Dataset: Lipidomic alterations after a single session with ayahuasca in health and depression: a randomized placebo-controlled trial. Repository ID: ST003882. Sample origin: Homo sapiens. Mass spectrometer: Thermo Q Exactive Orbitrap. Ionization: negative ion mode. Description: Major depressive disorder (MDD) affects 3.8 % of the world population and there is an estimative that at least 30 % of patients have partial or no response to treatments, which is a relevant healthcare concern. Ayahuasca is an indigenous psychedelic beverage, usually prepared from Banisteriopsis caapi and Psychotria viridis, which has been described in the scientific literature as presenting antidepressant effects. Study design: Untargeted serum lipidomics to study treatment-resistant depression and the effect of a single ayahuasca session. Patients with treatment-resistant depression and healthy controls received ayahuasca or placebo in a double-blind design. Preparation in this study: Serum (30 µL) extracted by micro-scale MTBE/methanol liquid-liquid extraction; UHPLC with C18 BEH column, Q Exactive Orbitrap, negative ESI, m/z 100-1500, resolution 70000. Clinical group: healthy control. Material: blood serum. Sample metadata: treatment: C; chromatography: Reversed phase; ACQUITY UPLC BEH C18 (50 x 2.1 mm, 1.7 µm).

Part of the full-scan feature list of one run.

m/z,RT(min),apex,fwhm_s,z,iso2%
172.9500,1.97,6.9e4,8,-,-
231.1754,1.97,6.7e4,4,-,-
113.0244,1.97,6.7e4,16,-,-
117.0557,1.98,8.0e4,15,-,-
125.9000,1.99,8.0e4,38,-,-
146.9196,2.01,7.5e4,12,-,-
396.1458,2.02,7.5e4,27,-,-
267.2329,2.03,6.9e4,38,-,-
290.1689,2.04,6.4e4,10,-,-
277.2171,2.06,3.6e5,6,1,-
259.1186,2.09,6.8e4,61,-,-
435.8608,2.12,1.2e5,78,-,-
345.1552,2.13,6.4e4,98,-,-
431.2283,2.13,6.4e4,22,-,-
278.0005,2.14,2.7e5,368,-,-
249.1495,2.14,6.7e4,35,-,-
228.2047,2.15,2.3e5,8,-,-
285.2071,2.15,6.7e4,67,-,-
172.9500,2.18,8.2e4,30,-,-
327.2328,2.19,3.9e5,6,1,-
141.0632,2.19,9.6e4,8,-,-
392.8507,2.19,6.8e4,68,-,-
352.9484,2.22,1.3e5,87,-,-
255.1237,2.23,6.7e4,36,-,-
194.9058,2.23,6.7e4,12,-,-
214.9685,2.23,6.5e4,64,-,-
146.9721,2.25,1.3e5,7,-,-
122.0328,2.28,9.0e4,10,-,-
410.1618,2.28,7.5e4,74,-,-
408.8789,2.28,7.3e4,30,-,-
430.8603,2.29,8.1e4,15,-,-
146.9718,2.31,1.1e5,4,-,-
202.0261,2.31,8.1e4,20,-,-
142.9750,2.31,7.8e4,12,-,-
275.9711,2.31,6.8e4,73,-,-
334.9381,2.31,6.7e4,30,-,-
330.9015,2.33,1.1e5,35,-,-
452.2941,2.35,7.7e4,7,-,-
156.9982,2.36,3.2e5,227,-,-
253.1444,2.36,6.8e4,30,-,-
